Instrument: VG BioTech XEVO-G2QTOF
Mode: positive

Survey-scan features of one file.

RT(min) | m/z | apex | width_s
4.83 | 545.239 | 1.0e3 | 2
4.83 | 807.416 | 1.0e3 | 2
4.83 | 1126.511 | 7.8e2 | 2
4.83 | 1247.575 | 6.2e2 | 1
4.83 | 1080.479 | 1.4e3 | 1
4.83 | 969.465 | 1.2e3 | 1
4.83 | 1127.033 | 1.1e3 | 2
4.83 | 1152.446 | 1.0e3 | 2
4.83 | 281.155 | 8.4e2 | 2
4.83 | 1247.558 | 6.3e2 | 2
4.83 | 210.159 | 5.3e2 | 2
4.83 | 122.027 | 1.2e3 | 3
4.83 | 123.080 | 7.2e2 | 3
4.83 | 207.135 | 5.2e2 | 1
4.83 | 1348.588 | 7.8e2 | 1
4.83 | 425.288 | 5.5e2 | 1
4.83 | 317.174 | 5.4e2 | 1
4.83 | 219.176 | 5.0e2 | 2
4.83 | 726.304 | 1.0e3 | 1
4.83 | 564.257 | 8.2e2 | 2
4.83 | 329.247 | 5.1e2 | 1
4.84 | 825.429 | 8.9e2 | 3
4.84 | 285.220 | 6.6e2 | 1
4.84 | 789.405 | 5.2e2 | 1
4.84 | 1262.652 | 9.0e2 | 2
4.84 | 422.192 | 7.7e2 | 3
4.84 | 627.295 | 6.0e2 | 1
4.84 | 251.182 | 5.0e2 | 2
4.84 | 300.164 | 7.2e2 | 1
4.84 | 575.280 | 6.6e2 | 2
4.84 | 575.299 | 6.6e2 | 1
4.84 | 807.424 | 6.4e2 | 2
4.84 | 585.343 | 1.1e3 | 3
4.84 | 969.475 | 1.0e3 | 1
4.84 | 299.237 | 7.7e2 | 2
4.84 | 192.147 | 1.1e3 | 3
4.84 | 1263.640 | 8.8e2 | 1
4.84 | 346.241 | 5.0e2 | 1
4.85 | 201.160 | 6.0e2 | 1
4.85 | 291.208 | 5.1e2 | 1
4.85 | 498.178 | 5.5e2 | 1
4.85 | 309.221 | 1.6e3 | 3
4.85 | 789.319 | 6.0e2 | 1
4.85 | 622.360 | 5.9e2 | 1
4.86 | 158.961 | 6.1e2 | 14
4.86 | 725.316 | 7.9e2 | 1
4.86 | 1067.504 | 7.6e2 | 2
4.86 | 575.292 | 5.7e2 | 1
4.86 | 439.284 | 6.3e2 | 1
4.86 | 595.294 | 6.1e2 | 1
4.86 | 457.296 | 8.9e2 | 5
4.86 | 432.221 | 7.1e2 | 1
4.86 | 915.416 | 6.5e2 | 1
4.87 | 1084.508 | 6.4e2 | 1
4.87 | 789.306 | 5.9e2 | 1
4.87 | 251.180 | 5.4e2 | 1
4.87 | 1070.520 | 1.3e3 | 2
4.87 | 440.201 | 1.1e3 | 1
4.87 | 137.095 | 7.0e2 | 4
4.87 | 915.426 | 6.7e2 | 2
4.87 | 498.182 | 1.5e3 | 2
4.87 | 1248.664 | 7.0e2 | 1
4.87 | 137.097 | 6.9e2 | 2
4.87 | 641.250 | 5.5e2 | 1
4.87 | 591.292 | 5.0e2 | 1
4.87 | 955.393 | 9.3e2 | 2
4.87 | 589.272 | 5.3e2 | 3
4.87 | 303.231 | 5.0e2 | 2
4.87 | 481.203 | 7.2e2 | 1
4.87 | 604.360 | 1.1e3 | 1
4.87 | 1066.519 | 7.5e2 | 2
4.88 | 574.278 | 9.7e2 | 1
4.88 | 611.292 | 8.4e2 | 1
4.88 | 499.181 | 7.1e2 | 3
4.88 | 213.148 | 6.2e2 | 2
4.88 | 622.265 | 7.9e2 | 2
4.88 | 552.225 | 9.1e2 | 3
4.89 | 487.266 | 5.9e2 | 1
4.89 | 231.049 | 5.0e2 | 1
4.89 | 120.088 | 4.9e2 | 2
4.89 | 622.270 | 1.2e3 | 3
4.89 | 1066.482 | 7.2e2 | 1
4.89 | 462.231 | 7.1e2 | 1
4.89 | 469.263 | 5.3e2 | 1
4.89 | 176.151 | 9.6e2 | 3
4.90 | 483.315 | 5.2e2 | 1
4.90 | 451.247 | 5.0e2 | 1
4.90 | 565.206 | 9.6e2 | 1
4.90 | 449.237 | 5.5e2 | 1
4.90 | 788.319 | 5.3e2 | 1
4.90 | 457.199 | 1.2e3 | 1
4.90 | 207.136 | 5.3e2 | 2
4.90 | 425.163 | 5.1e2 | 1
4.90 | 407.297 | 9.9e2 | 2
4.90 | 585.228 | 6.9e2 | 1
4.90 | 625.282 | 8.0e2 | 1
4.91 | 487.272 | 1.0e3 | 1
4.91 | 209.153 | 6.7e2 | 3
4.91 | 285.218 | 5.7e2 | 1
4.91 | 339.107 | 1.6e3 | 3
4.91 | 567.225 | 1.0e3 | 4
4.91 | 567.233 | 8.8e2 | 2
4.91 | 301.181 | 8.2e2 | 2
4.91 | 725.308 | 1.6e3 | 1
4.91 | 467.238 | 1.2e3 | 2
4.91 | 283.169 | 6.9e2 | 3
4.91 | 269.187 | 5.9e2 | 1
4.91 | 585.239 | 1.3e3 | 3
4.91 | 487.268 | 1.0e3 | 2
4.91 | 990.492 | 7.9e2 | 0
4.91 | 505.288 | 7.5e2 | 1
4.91 | 564.256 | 6.1e2 | 2
4.91 | 207.139 | 5.3e2 | 1
4.92 | 547.200 | 1.7e3 | 3
4.92 | 565.211 | 1.5e3 | 4
4.92 | 469.256 | 1.3e3 | 2
4.92 | 989.504 | 1.3e3 | 1
4.92 | 522.210 | 1.2e3 | 3
4.92 | 726.297 | 6.2e2 | 3
4.92 | 467.254 | 5.5e2 | 1
4.92 | 425.156 | 5.2e2 | 1
4.92 | 725.289 | 7.4e2 | 1
4.92 | 426.305 | 7.2e2 | 2
4.92 | 303.233 | 6.6e2 | 0
4.92 | 187.097 | 5.7e2 | 3
4.92 | 406.284 | 1.3e3 | 1
4.92 | 269.197 | 6.3e2 | 1
4.92 | 267.172 | 5.2e2 | 1
4.92 | 1246.656 | 5.2e2 | 1
4.92 | 457.210 | 1.3e3 | 1
4.92 | 990.500 | 1.1e3 | 1
4.92 | 545.237 | 1.1e3 | 2
4.92 | 451.244 | 7.3e2 | 1
4.92 | 785.430 | 5.9e2 | 4
4.93 | 621.375 | 1.2e3 | 1
4.93 | 209.156 | 5.4e2 | 1
4.93 | 1043.542 | 5.4e2 | 1
4.93 | 215.178 | 5.0e2 | 2
4.93 | 1193.544 | 1.3e3 | 1
4.93 | 647.377 | 9.1e2 | 2
4.93 | 469.263 | 8.9e2 | 2
4.93 | 585.345 | 8.8e2 | 2
4.93 | 408.297 | 6.6e2 | 2
4.93 | 215.181 | 5.0e2 | 1
4.93 | 549.213 | 1.2e3 | 4
4.93 | 605.365 | 1.1e3 | 1
4.93 | 457.203 | 9.8e2 | 1
4.93 | 641.252 | 5.5e2 | 1
4.93 | 251.179 | 1.4e3 | 7
4.93 | 311.236 | 1.3e3 | 3
4.93 | 828.446 | 6.8e2 | 3
4.93 | 317.248 | 6.1e2 | 2
4.93 | 444.319 | 5.8e2 | 3
4.93 | 327.293 | 5.2e2 | 1
4.93 | 460.312 | 1.1e3 | 3
4.93 | 467.243 | 1.1e3 | 0
4.93 | 787.305 | 9.9e2 | 3
4.93 | 426.307 | 9.2e2 | 0
4.93 | 604.354 | 8.4e2 | 3
4.93 | 449.222 | 7.0e2 | 1
4.94 | 346.246 | 1.3e3 | 3
4.94 | 809.432 | 9.0e2 | 2
4.94 | 449.232 | 8.0e2 | 3
4.94 | 425.164 | 7.2e2 | 1
4.94 | 504.270 | 6.8e2 | 2
4.94 | 1032.510 | 6.7e2 | 2
4.94 | 109.100 | 6.5e2 | 2
4.94 | 387.272 | 6.0e2 | 4
4.94 | 271.206 | 5.9e2 | 2
4.94 | 219.175 | 5.6e2 | 5
4.94 | 301.215 | 5.6e2 | 2
4.94 | 485.261 | 5.6e2 | 2
4.94 | 827.444 | 1.4e3 | 3
4.94 | 621.362 | 1.2e3 | 1
4.94 | 281.227 | 7.1e2 | 3
4.94 | 409.133 | 6.2e2 | 2
4.94 | 1194.578 | 8.8e2 | 1
4.94 | 426.315 | 7.8e2 | 2
4.94 | 659.259 | 7.1e2 | 2
4.94 | 576.303 | 6.7e2 | 1
4.94 | 583.222 | 5.5e2 | 1
4.94 | 593.288 | 1.5e3 | 1
4.94 | 269.190 | 8.3e2 | 7
4.94 | 421.236 | 6.3e2 | 3
4.94 | 299.199 | 6.1e2 | 3
4.94 | 1031.505 | 1.1e3 | 2
4.94 | 1013.490 | 9.4e2 | 2
4.94 | 285.221 | 9.3e2 | 4
4.94 | 267.210 | 5.5e2 | 1
4.94 | 1195.558 | 5.3e2 | 1
4.95 | 605.369 | 7.8e2 | 2
4.95 | 1013.505 | 6.8e2 | 2
4.95 | 451.245 | 5.5e2 | 1
4.95 | 201.163 | 6.3e2 | 6
4.95 | 408.294 | 6.2e2 | 1
4.95 | 391.131 | 5.6e2 | 1
4.95 | 253.194 | 5.1e2 | 2
4.95 | 314.139 | 1.6e3 | 3
4.95 | 327.288 | 5.2e2 | 2
4.95 | 547.193 | 1.0e3 | 1
4.95 | 585.332 | 5.9e2 | 0
4.95 | 1013.481 | 5.8e2 | 1
4.95 | 641.245 | 5.7e2 | 3
4.95 | 387.263 | 5.5e2 | 1
4.95 | 421.274 | 5.3e2 | 2
4.96 | 567.234 | 8.3e2 | 2
4.96 | 467.242 | 8.1e2 | 2
4.96 | 487.261 | 5.5e2 | 2
4.96 | 457.210 | 5.3e2 | 1
4.96 | 990.490 | 5.0e2 | 1
4.96 | 817.334 | 8.9e2 | 1
4.96 | 485.248 | 6.7e2 | 1
4.96 | 453.260 | 6.3e2 | 3
4.96 | 239.179 | 5.4e2 | 2
4.96 | 591.276 | 5.3e2 | 1
4.96 | 267.175 | 7.3e2 | 1
4.96 | 635.306 | 6.1e2 | 4
4.96 | 439.276 | 5.7e2 | 1
4.96 | 460.323 | 5.7e2 | 1
4.96 | 735.313 | 6.4e2 | 3
4.96 | 610.311 | 5.8e2 | 1
4.97 | 531.205 | 5.9e2 | 1
4.97 | 576.304 | 9.3e2 | 2
4.97 | 281.224 | 7.1e2 | 1
4.97 | 85.028 | 5.0e2 | 2
4.97 | 814.295 | 8.4e2 | 1
4.97 | 637.320 | 7.8e2 | 2
4.97 | 497.182 | 5.2e2 | 2
4.97 | 1262.650 | 1.6e3 | 2
4.97 | 551.232 | 9.8e2 | 2
4.97 | 443.307 | 1.0e3 | 3
4.97 | 860.459 | 5.1e2 | 2
4.98 | 610.298 | 6.0e2 | 1
4.98 | 1083.495 | 8.6e2 | 2
4.98 | 567.225 | 6.2e2 | 1
4.98 | 992.428 | 5.2e2 | 2
4.98 | 127.039 | 1.7e3 | 7
4.98 | 145.049 | 7.1e2 | 4
4.98 | 541.797 | 6.0e2 | 3
4.98 | 460.315 | 1.6e3 | 1
4.98 | 367.124 | 1.0e3 | 4
4.98 | 535.237 | 8.8e2 | 1
4.98 | 109.028 | 8.0e2 | 5
4.98 | 814.305 | 6.4e2 | 1
4.98 | 387.265 | 5.1e2 | 1
4.98 | 1262.675 | 7.8e2 | 1
4.98 | 881.390 | 6.5e2 | 1
4.98 | 310.227 | 6.2e2 | 3
4.99 | 808.434 | 1.3e3 | 1
4.99 | 771.396 | 9.2e2 | 2
4.99 | 1262.623 | 5.9e2 | 1
4.99 | 346.246 | 1.6e3 | 4
4.99 | 281.227 | 8.9e2 | 2
4.99 | 291.206 | 7.6e2 | 1
4.99 | 169.050 | 6.7e2 | 4
4.99 | 271.203 | 5.0e2 | 2
4.99 | 285.630 | 1.3e3 | 4
4.99 | 294.633 | 1.2e3 | 3
4.99 | 585.354 | 7.6e2 | 2
4.99 | 294.636 | 1.3e3 | 3
4.99 | 663.369 | 7.7e2 | 1
4.99 | 588.265 | 7.3e2 | 2
4.99 | 549.209 | 6.2e2 | 0
4.99 | 317.250 | 5.5e2 | 1
4.99 | 299.162 | 5.2e2 | 1
4.99 | 305.244 | 5.0e2 | 1
4.99 | 790.408 | 1.2e3 | 1
4.99 | 567.236 | 8.0e2 | 0
4.99 | 590.272 | 7.8e2 | 1
4.99 | 170.090 | 6.6e2 | 3
4.99 | 1470.693 | 5.7e2 | 2
4.99 | 1408.684 | 5.4e2 | 1
5.00 | 460.311 | 1.4e3 | 1
5.00 | 826.454 | 8.9e2 | 1
5.00 | 123.080 | 7.2e2 | 4
5.00 | 772.402 | 6.3e2 | 1
5.00 | 286.133 | 5.9e2 | 3
5.00 | 542.299 | 5.8e2 | 1
5.00 | 1210.561 | 5.0e2 | 2
5.00 | 808.419 | 1.5e3 | 2
5.00 | 990.417 | 1.4e3 | 1
5.00 | 790.417 | 1.1e3 | 3
5.00 | 125.096 | 9.2e2 | 3
5.00 | 1249.532 | 5.0e2 | 1
5.00 | 771.415 | 5.7e2 | 1
5.00 | 295.135 | 5.6e2 | 1
5.00 | 425.283 | 5.3e2 | 1
5.00 | 585.327 | 5.1e2 | 1
5.00 | 464.204 | 4.9e2 | 1
5.00 | 535.247 | 5.1e2 | 1
5.00 | 628.280 | 5.0e2 | 1
5.00 | 387.278 | 5.0e2 | 2
5.00 | 443.316 | 6.6e2 | 1
5.01 | 1469.757 | 8.6e2 | 1
5.01 | 122.027 | 8.5e2 | 3
5.01 | 881.401 | 6.1e2 | 1
5.01 | 455.278 | 6.0e2 | 3
5.01 | 203.179 | 5.4e2 | 2
5.01 | 991.393 | 8.2e2 | 1
5.01 | 421.184 | 8.9e2 | 2
5.01 | 646.354 | 7.2e2 | 1
5.01 | 1042.542 | 5.2e2 | 1
5.01 | 844.303 | 7.7e2 | 3
5.01 | 781.355 | 6.0e2 | 1
5.02 | 585.346 | 9.0e2 | 2
5.02 | 646.379 | 8.4e2 | 1
5.02 | 425.298 | 8.3e2 | 1
5.02 | 636.298 | 7.6e2 | 1
5.02 | 781.372 | 6.4e2 | 3
5.02 | 571.198 | 5.2e2 | 1
5.02 | 783.375 | 1.0e3 | 3
5.02 | 739.347 | 1.2e3 | 3
5.02 | 663.374 | 9.8e2 | 4
5.02 | 443.299 | 5.7e2 | 1
5.02 | 281.225 | 5.7e2 | 1
5.02 | 812.358 | 6.2e2 | 1
5.02 | 849.420 | 5.8e2 | 2
5.02 | 469.258 | 5.3e2 | 7
5.02 | 568.232 | 5.0e2 | 1
5.02 | 1406.677 | 7.0e2 | 2
5.02 | 175.147 | 6.6e2 | 1
5.02 | 501.322 | 5.8e2 | 3
5.02 | 756.331 | 1.2e3 | 3
5.02 | 391.124 | 7.7e2 | 2
5.03 | 1029.501 | 1.5e3 | 1
5.03 | 551.225 | 6.7e2 | 2
5.03 | 567.232 | 1.4e3 | 4
5.03 | 806.468 | 1.1e3 | 3
5.03 | 723.359 | 1.1e3 | 2
5.03 | 1011.484 | 9.4e2 | 2
5.03 | 571.191 | 7.8e2 | 2
5.03 | 249.150 | 6.9e2 | 1
5.03 | 721.331 | 5.7e2 | 2
5.03 | 783.388 | 7.3e2 | 1
5.04 | 645.375 | 1.4e3 | 1
5.04 | 439.284 | 9.5e2 | 2
5.04 | 1467.705 | 8.8e2 | 1
5.04 | 483.312 | 8.4e2 | 3
5.04 | 591.282 | 7.1e2 | 2
5.04 | 191.143 | 1.0e3 | 2
5.04 | 175.147 | 8.9e2 | 2
5.04 | 583.222 | 5.8e2 | 1
5.04 | 453.264 | 6.9e2 | 2
5.04 | 663.389 | 6.1e2 | 1
5.04 | 457.209 | 5.5e2 | 1
5.04 | 409.131 | 5.4e2 | 1
5.04 | 567.242 | 9.5e2 | 2
5.04 | 607.267 | 8.9e2 | 1
5.05 | 305.247 | 8.3e2 | 3
5.05 | 287.237 | 6.5e2 | 1
5.05 | 443.311 | 5.7e2 | 1
5.05 | 425.307 | 5.4e2 | 1
5.05 | 339.112 | 5.1e2 | 1
5.05 | 149.132 | 1.1e3 | 3
5.05 | 551.232 | 8.8e2 | 2
5.05 | 1011.468 | 7.2e2 | 1
5.05 | 435.253 | 6.2e2 | 3
5.05 | 109.027 | 5.0e2 | 2
5.05 | 465.285 | 7.2e2 | 1
5.05 | 404.188 | 7.2e2 | 3
5.06 | 305.251 | 7.6e2 | 2
5.06 | 738.333 | 1.0e3 | 1
5.06 | 209.153 | 9.3e2 | 3
5.06 | 439.192 | 6.0e2 | 1
5.06 | 534.224 | 1.3e3 | 3
5.06 | 425.299 | 7.5e2 | 2
5.06 | 621.362 | 9.1e2 | 3
5.06 | 321.244 | 5.3e2 | 3
5.06 | 314.137 | 1.0e3 | 2
5.07 | 303.231 | 1.2e3 | 3
5.07 | 453.263 | 5.6e2 | 1
5.07 | 175.149 | 6.4e2 | 2
5.07 | 422.202 | 5.8e2 | 2
5.07 | 625.279 | 1.6e3 | 1
5.07 | 599.227 | 6.0e2 | 1
5.07 | 594.295 | 1.4e3 | 1
5.07 | 738.340 | 1.2e3 | 2
5.07 | 639.374 | 5.3e2 | 2
5.07 | 187.059 | 5.1e2 | 1
5.07 | 253.193 | 5.8e2 | 1
5.08 | 535.236 | 6.7e2 | 2
5.08 | 314.141 | 9.1e2 | 1
5.08 | 549.216 | 8.8e2 | 4
5.08 | 147.116 | 5.0e2 | 1
5.08 | 599.216 | 8.1e2 | 2
5.08 | 314.132 | 7.4e2 | 1
5.08 | 321.240 | 6.1e2 | 1
5.08 | 551.234 | 8.8e2 | 2
5.08 | 815.272 | 5.5e2 | 1
5.09 | 725.372 | 1.4e3 | 2
5.09 | 652.237 | 6.5e2 | 2
5.09 | 609.280 | 5.6e2 | 1
5.09 | 739.344 | 1.2e3 | 3
5.09 | 249.148 | 8.9e2 | 3
5.09 | 301.216 | 6.1e2 | 5
5.09 | 285.222 | 1.1e3 | 1
5.09 | 609.301 | 6.9e2 | 1
5.09 | 726.377 | 5.9e2 | 3
5.09 | 267.210 | 4.9e2 | 3
5.10 | 191.142 | 1.1e3 | 5
